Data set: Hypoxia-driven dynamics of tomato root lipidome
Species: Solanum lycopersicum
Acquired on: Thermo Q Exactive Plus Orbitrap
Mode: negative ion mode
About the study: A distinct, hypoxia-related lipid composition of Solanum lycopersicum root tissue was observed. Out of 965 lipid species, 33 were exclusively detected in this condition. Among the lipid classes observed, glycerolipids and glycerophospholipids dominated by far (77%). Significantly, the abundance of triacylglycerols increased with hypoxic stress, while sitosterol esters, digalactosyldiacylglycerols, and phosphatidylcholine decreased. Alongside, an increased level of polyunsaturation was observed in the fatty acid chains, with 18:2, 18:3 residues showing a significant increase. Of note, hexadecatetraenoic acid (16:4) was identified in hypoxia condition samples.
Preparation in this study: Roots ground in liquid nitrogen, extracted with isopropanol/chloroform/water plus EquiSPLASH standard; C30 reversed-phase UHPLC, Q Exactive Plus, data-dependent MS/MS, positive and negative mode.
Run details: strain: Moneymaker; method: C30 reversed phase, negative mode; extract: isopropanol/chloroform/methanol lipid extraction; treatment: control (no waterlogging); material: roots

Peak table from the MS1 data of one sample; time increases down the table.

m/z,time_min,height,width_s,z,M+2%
307.904,3.58,9.6e4,16,-,-
165.836,3.58,8.5e4,14,-,-
306.907,3.58,5.6e4,16,-,-
201.112,3.61,4.9e5,8,-,-
279.072,3.61,4.6e5,6,-,-
319.817,3.61,4.4e5,8,-,-
205.839,3.61,4.4e5,8,-,-
144.065,3.61,4.0e5,8,-,-
135.894,3.61,3.9e5,37,-,-
145.086,3.61,3.7e5,8,-,-
116.034,3.61,3.1e5,8,-,-
129.054,3.61,3.0e5,489,-,-
122.023,3.61,2.9e5,21,-,-
294.179,3.61,2.6e5,10,-,-
179.891,3.61,2.4e5,21,-,-
158.081,3.61,2.3e5,10,-,-
143.034,3.61,2.1e5,16,-,-
255.152,3.61,1.9e5,10,-,-
132.899,3.61,1.8e5,19,-,-
267.160,3.61,1.7e5,8,-,-
172.097,3.61,1.6e5,13,-,-
153.868,3.61,1.5e5,14,-,-
244.849,3.61,1.5e5,110,-,-
257.819,3.61,1.4e5,11,-,-
490.786,3.61,1.4e5,16,-,-
201.076,3.61,1.3e5,11,-,-
130.050,3.61,1.3e5,14,-,-
146.938,3.61,1.3e5,51,-,-
215.129,3.61,1.3e5,8,-,-
193.034,3.61,1.2e5,19,-,-
128.034,3.61,1.2e5,10,-,-
255.822,3.61,1.2e5,8,-,-
312.769,3.61,1.2e5,13,-,-
197.081,3.61,1.0e5,19,-,-
163.839,3.61,1.0e5,13,-,-
323.811,3.61,1.0e5,13,-,-
155.865,3.61,9.9e4,13,-,-
139.907,3.61,9.6e4,17,-,-
168.835,3.61,9.6e4,14,-,-
126.018,3.61,9.5e4,22,-,-
233.103,3.61,9.5e4,11,-,-
233.066,3.61,9.3e4,13,-,-
162.838,3.61,9.2e4,11,-,-
227.092,3.61,8.9e4,17,-,-
119.034,3.61,8.9e4,6,-,-
155.034,3.61,8.4e4,21,-,-
163.024,3.61,8.0e4,11,-,-
139.039,3.61,6.3e4,21,-,-
247.119,3.61,6.3e4,24,-,-
134.891,3.61,6.2e4,10,-,-
125.096,3.61,6.1e4,14,-,-
203.092,3.61,6.0e4,10,-,-
135.901,3.61,5.7e4,19,-,-
342.855,3.64,5.2e5,41,-,-
207.836,3.64,3.5e5,8,-,-
321.814,3.64,2.7e5,8,-,-
207.051,3.64,2.5e5,14,-,-
134.046,3.64,2.3e5,21,-,-
183.897,3.64,2.1e5,13,-,-
293.870,3.64,2.1e5,37,-,-
537.328,3.64,1.7e5,11,-,-
261.134,3.64,1.5e5,10,-,-
170.832,3.64,1.3e5,17,-,-
215.868,3.64,1.3e5,14,-,-
137.891,3.64,1.3e5,16,-,-
322.797,3.64,1.2e5,17,-,-
209.833,3.64,1.2e5,8,-,-
409.236,3.64,1.1e5,38,-,-
251.041,3.64,1.0e5,13,-,-
314.766,3.64,9.9e4,10,-,-
182.899,3.64,8.5e4,6,-,-
331.829,3.64,8.4e4,27,-,-
217.865,3.64,8.3e4,11,-,-
112.946,3.64,8.1e4,11,-,-
234.820,3.64,8.1e4,46,-,-
113.059,3.64,8.0e4,13,-,-
489.788,3.64,8.0e4,29,-,-
172.829,3.64,7.9e4,16,-,-
185.894,3.64,7.2e4,22,-,-
295.867,3.64,7.2e4,19,-,-
124.893,3.64,6.9e4,11,-,-
177.040,3.64,6.6e4,16,-,-
443.823,3.64,6.0e4,24,-,-
192.923,3.64,5.5e4,13,-,-
138.889,3.64,5.5e4,16,-,-
219.283,3.66,4.0e5,10,-,-
219.184,3.66,4.0e5,17,-,-
219.189,3.66,2.9e5,16,-,-
339.233,3.66,2.5e5,17,-,-
332.827,3.66,1.9e5,37,-,-
213.112,3.66,1.5e5,8,-,-
229.144,3.66,1.3e5,14,-,-
204.151,3.66,1.0e5,16,-,-
161.045,3.66,9.9e4,25,-,-
181.889,3.66,9.3e4,13,-,-
106.917,3.66,9.2e4,220,-,-
227.128,3.66,8.8e4,21,-,-
329.846,3.66,7.8e4,16,-,-
173.868,3.66,7.6e4,17,-,-
297.243,3.66,6.9e4,27,-,-
225.897,3.66,6.6e4,19,-,-
557.337,3.66,6.5e4,24,-,-
125.891,3.66,6.0e4,17,-,-
198.856,3.66,5.5e4,21,-,-
194.853,3.66,5.4e4,21,-,-
203.883,3.66,5.4e4,14,-,-
234.158,3.69,1.7e5,33,-,-
718.430,3.69,1.2e5,8,1,-
116.923,3.77,9.2e4,13,-,-
123.007,3.77,5.7e4,35,-,-
257.909,3.80,2.2e5,114,-,-
115.915,3.80,1.5e5,16,-,-
144.916,3.80,1.2e5,22,-,-
150.001,3.82,5.4e4,59,-,-
130.928,3.85,3.5e5,10,-,-
112.988,3.95,6.9e4,21,-,-
112.998,3.95,5.5e4,6,-,-
116.924,3.98,1.1e5,16,-,-
580.363,4.06,6.1e4,10,-,-
115.915,4.09,1.5e5,35,-,-
115.879,4.11,1.7e5,32,-,-
115.961,4.11,1.3e5,30,-,-
423.143,4.11,7.8e4,21,-,-
259.901,4.14,4.8e5,322,-,-
201.858,4.14,2.8e5,302,-,-
256.906,4.14,2.4e5,354,-,-
117.924,4.14,2.2e5,21,-,-
200.851,4.14,2.0e5,132,-,-
115.924,4.14,1.6e5,29,-,-
144.928,4.14,1.0e5,54,-,-
103.930,4.14,5.6e4,44,-,-
198.864,4.17,1.3e5,116,-,-
112.998,4.17,8.6e4,21,-,-
116.886,4.17,7.6e4,41,-,-
130.928,4.19,4.0e5,30,-,-
304.899,4.19,1.8e5,126,-,-
194.035,4.19,1.3e5,421,-,-
144.917,4.19,1.2e5,43,-,-
232.044,4.19,7.9e4,43,-,-
335.912,4.19,5.9e4,91,-,-
835.434,4.22,1.4e5,24,1,-
144.918,4.22,1.0e5,16,-,-
193.931,4.22,8.9e4,102,-,-
100.925,4.25,4.8e5,32,-,-
116.924,4.27,1.1e5,16,-,-
422.140,4.30,2.6e5,21,-,-
115.915,4.30,1.5e5,21,-,-
112.981,4.30,7.6e4,19,-,-
538.315,4.30,6.4e4,13,-,-
377.143,4.33,2.3e5,21,1,-
148.918,4.35,2.7e5,327,-,-
260.899,4.35,1.3e5,302,-,-
158.982,4.35,6.3e4,33,-,-
113.023,4.38,1.6e5,35,-,-
115.959,4.38,1.5e5,17,-,-
144.979,4.38,9.6e4,27,-,-
116.931,4.38,8.9e4,294,-,-
144.928,4.40,1.1e5,37,-,-
144.916,4.48,1.1e5,24,-,-
115.878,4.51,1.3e5,10,-,-
170.089,4.51,5.4e4,30,-,-
158.967,4.54,5.4e4,16,-,-
112.998,4.56,7.8e4,14,-,-
737.397,4.59,4.5e5,14,1,13
115.915,4.59,1.5e5,21,-,-
800.621,4.59,6.6e4,13,-,-
471.380,4.62,4.2e5,27,1,-
115.960,4.62,1.6e5,33,-,-
161.893,4.62,5.6e4,46,-,-
372.125,4.64,3.0e5,19,1,-
327.127,4.64,2.4e5,21,1,-
640.638,4.67,6.9e4,14,-,-
195.810,4.70,1.2e5,13,-,-
321.814,4.70,1.2e5,6,-,-
319.817,4.70,1.1e5,8,-,-
207.836,4.70,1.1e5,10,-,-
205.839,4.70,1.1e5,8,-,-
163.839,4.70,6.8e4,16,-,-
165.836,4.70,6.6e4,16,-,-
314.766,4.70,6.6e4,13,-,-
312.769,4.70,6.0e4,27,-,-
100.925,4.72,4.5e5,10,-,-
115.924,4.75,1.5e5,64,-,-
148.938,4.75,1.3e5,106,-,-
146.930,4.75,1.1e5,196,-,-
144.928,4.75,1.0e5,37,-,-
117.924,4.80,2.4e5,70,-,-
197.856,4.80,9.0e4,126,-,-
301.904,4.80,7.9e4,121,-,-
144.917,4.86,1.0e5,60,-,-
144.867,4.86,8.7e4,24,-,-
116.887,4.86,7.0e4,35,-,-
112.946,4.86,6.7e4,16,-,-
849.449,4.88,7.7e4,11,-,-
568.362,4.91,1.7e5,27,1,-
116.924,4.91,1.1e5,76,-,-
214.909,4.91,6.6e4,121,-,-
197.807,5.02,1.5e5,6,-,-
205.839,5.02,1.0e5,13,-,-
207.836,5.02,8.8e4,11,-,-
